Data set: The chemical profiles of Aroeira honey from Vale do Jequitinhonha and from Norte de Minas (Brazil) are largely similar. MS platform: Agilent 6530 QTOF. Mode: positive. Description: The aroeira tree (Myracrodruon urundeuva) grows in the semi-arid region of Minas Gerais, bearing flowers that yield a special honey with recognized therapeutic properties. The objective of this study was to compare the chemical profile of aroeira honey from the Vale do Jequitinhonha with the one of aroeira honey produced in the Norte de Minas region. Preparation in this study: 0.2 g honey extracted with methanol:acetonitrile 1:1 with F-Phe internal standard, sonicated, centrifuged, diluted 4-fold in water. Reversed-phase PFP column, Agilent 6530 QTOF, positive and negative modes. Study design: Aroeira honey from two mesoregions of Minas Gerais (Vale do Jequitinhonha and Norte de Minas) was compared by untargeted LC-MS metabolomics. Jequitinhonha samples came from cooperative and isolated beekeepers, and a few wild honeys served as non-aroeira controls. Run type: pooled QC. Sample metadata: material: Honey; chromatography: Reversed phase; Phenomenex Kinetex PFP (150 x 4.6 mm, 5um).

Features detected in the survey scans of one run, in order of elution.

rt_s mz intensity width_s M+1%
672 371.167 3.6e3 8 -
672 251.089 2.4e3 6 -
672 160.076 1.5e3 5 -
672 943.994 1.2e3 7 -
672 265.100 1.1e3 4 -
672 209.116 1.1e3 12 -
672 269.131 1.1e3 8 -
672 483.176 3.0e3 6 38
672 267.112 2.2e3 10 -
672 248.091 2.1e3 4 -
672 305.062 2.0e3 4 -
672 347.161 1.6e3 5 -
672 523.168 1.1e3 3 -
673 459.225 3.2e3 4 29
673 333.151 3.1e3 9 -
673 153.090 2.0e3 8 -
673 150.123 2.0e3 6 -
673 312.122 1.9e3 4 -
673 459.163 1.8e3 5 -
673 409.162 1.8e3 7 -
673 287.150 1.4e3 10 -
673 307.111 1.4e3 7 -
673 427.197 1.3e3 5 -
673 160.990 3.5e3 5 -
673 209.153 3.1e3 3 -
673 109.076 2.2e3 3 -
673 441.801 1.1e3 39 -
673 207.033 1.1e3 13 -
673 265.140 1.1e3 7 -
674 299.140 2.8e3 4 -
674 165.126 1.7e3 5 -
674 325.114 1.3e3 8 -
674 132.080 1.1e3 11 -
675 139.075 1.4e3 5 -
675 111.091 1.3e3 7 -
675 261.043 1.1e3 10 -
676 144.043 2.4e3 6 -
676 179.070 1.3e3 22 -
676 231.144 1.3e3 5 -
676 247.130 2.8e3 4 -
676 245.079 2.1e3 8 -
676 139.111 2.0e3 5 -
676 370.198 1.4e3 3 -
676 225.150 1.3e3 5 -
677 234.149 1.6e3 7 -
677 239.125 1.6e3 10 -
677 229.142 1.3e3 6 -
677 375.166 1.2e3 5 -
677 289.127 1.1e3 3 -
677 118.065 2.7e3 6 -
677 253.104 1.9e3 6 -
677 317.117 1.5e3 7 -
677 279.160 1.2e3 11 -
677 143.061 1.1e3 6 -
678 211.064 1.6e3 8 -
678 446.173 1.5e3 8 -
678 391.171 1.2e3 13 -
678 126.968 1.1e3 5 -
678 112.955 1.4e3 16 -
678 391.227 1.1e3 14 -
679 273.098 1.4e3 14 -
679 299.109 1.2e3 5 -
679 134.097 1.2e3 21 -
679 211.132 1.3e3 5 -
679 179.141 1.3e3 24 -
679 343.141 1.3e3 4 -
680 267.117 2.7e3 6 -
680 254.079 2.1e3 4 -
680 200.105 1.1e3 3 -
680 271.153 1.6e3 4 -
680 153.131 1.4e3 7 -
680 307.115 1.3e3 8 -
680 362.693 1.1e3 4 -
680 300.084 1.1e3 3 -
681 401.208 3.8e3 3 33
681 141.090 1.5e3 6 -
681 417.144 1.5e3 5 -
681 122.129 1.8e3 10 -
681 195.064 1.5e3 3 -
681 215.125 1.2e3 5 -
682 362.189 3.6e3 3 -
682 388.163 2.6e3 7 -
682 150.112 1.9e3 9 -
682 165.053 1.5e3 8 -
682 701.391 1.5e3 5 -
682 295.163 1.1e3 10 -
683 149.059 1.7e3 6 -
683 239.089 1.7e3 4 -
683 123.117 1.6e3 3 -
683 420.201 2.2e3 7 -
683 311.143 1.6e3 23 -
683 232.065 1.5e3 6 -
683 271.110 1.3e3 4 -
683 283.086 1.2e3 5 -
683 165.126 1.1e3 10 -
684 262.015 4.3e3 5 -
684 246.044 3.7e3 6 22
684 597.308 3.3e3 5 -
684 160.989 2.5e3 5 -
684 217.036 2.5e3 3 -
684 334.144 2.2e3 4 -
684 227.014 1.9e3 5 -
684 220.025 1.8e3 5 -
684 151.111 1.7e3 7 -
684 559.117 1.7e3 3 -
684 107.048 1.7e3 6 -
684 403.129 1.5e3 4 -
684 455.030 1.5e3 4 -
684 324.976 1.5e3 6 -
684 347.170 1.4e3 3 -
684 209.152 1.3e3 4 -
684 364.119 1.3e3 4 -
684 308.091 1.3e3 5 -
684 144.080 1.2e3 9 -
684 421.203 1.2e3 4 -
684 277.098 1.1e3 6 -
684 248.075 4.0e3 5 -
684 210.967 3.3e3 5 -
684 191.000 2.4e3 4 -
684 265.040 2.2e3 4 -
684 209.008 2.0e3 3 -
684 239.086 1.9e3 4 -
684 213.041 1.7e3 6 -
684 262.975 1.6e3 5 -
684 575.088 1.6e3 3 -
684 247.083 1.6e3 4 -
684 191.142 1.5e3 6 -
684 287.146 1.5e3 7 -
684 202.010 1.4e3 6 -
684 321.123 1.3e3 5 -
684 240.993 1.3e3 5 -
684 149.113 1.2e3 8 -
684 245.110 1.1e3 7 -
684 209.116 1.1e3 3 -
685 225.015 3.6e3 4 -
685 193.016 3.4e3 4 -
685 221.065 3.2e3 4 -
685 236.046 3.0e3 5 -
685 389.116 3.0e3 3 -
685 377.090 2.9e3 5 -
685 367.140 2.3e3 5 -
685 385.079 2.3e3 3 -
685 375.074 2.1e3 4 -
685 521.166 2.1e3 2 42
685 483.167 2.0e3 3 -
685 178.999 1.9e3 4 -
685 369.064 1.7e3 5 -
685 194.994 1.6e3 3 -
685 307.063 1.5e3 4 -
685 243.061 1.4e3 4 -
685 218.033 1.4e3 3 -
685 317.114 1.4e3 3 -
685 186.043 1.4e3 3 -
685 217.108 1.3e3 6 -
685 398.117 1.3e3 3 -
685 293.124 1.3e3 6 -
685 439.056 1.2e3 3 -
685 451.019 1.2e3 4 -
685 226.016 1.2e3 4 -
685 332.139 1.1e3 12 -
685 153.138 1.1e3 3 -
685 233.071 1.1e3 4 -
685 432.157 1.1e3 5 -
685 263.121 1.1e3 4 -
685 147.981 1.0e3 5 -
685 130.063 4.4e3 4 -
685 231.066 2.7e3 6 -
685 237.041 2.6e3 4 -
685 108.056 2.5e3 6 -
685 177.993 2.4e3 5 -
685 427.101 2.3e3 9 36
685 287.015 2.1e3 5 -
685 483.172 1.9e3 4 -
685 350.102 1.7e3 15 -
685 245.075 1.3e3 5 -
685 223.064 1.3e3 11 -
685 369.099 1.3e3 4 -
685 167.035 1.3e3 19 -
685 349.183 1.2e3 6 -
685 295.114 1.2e3 10 -
686 331.104 3.3e3 5 -
686 254.112 3.2e3 4 -
686 264.053 2.8e3 5 -
686 488.270 2.1e3 5 -
686 363.112 2.1e3 11 -
686 255.087 2.0e3 6 -
686 136.075 2.0e3 7 -
686 163.006 1.9e3 5 -
686 313.173 1.8e3 13 -
686 144.172 1.5e3 6 -
686 311.138 1.5e3 13 -
686 315.155 3.4e3 10 -
686 267.109 2.3e3 4 -
686 365.107 1.9e3 12 -
686 150.127 1.8e3 9 -
686 303.144 1.8e3 11 -
686 149.095 1.4e3 6 -
686 382.148 1.3e3 8 -
686 223.092 1.3e3 7 -
686 263.090 1.3e3 4 -
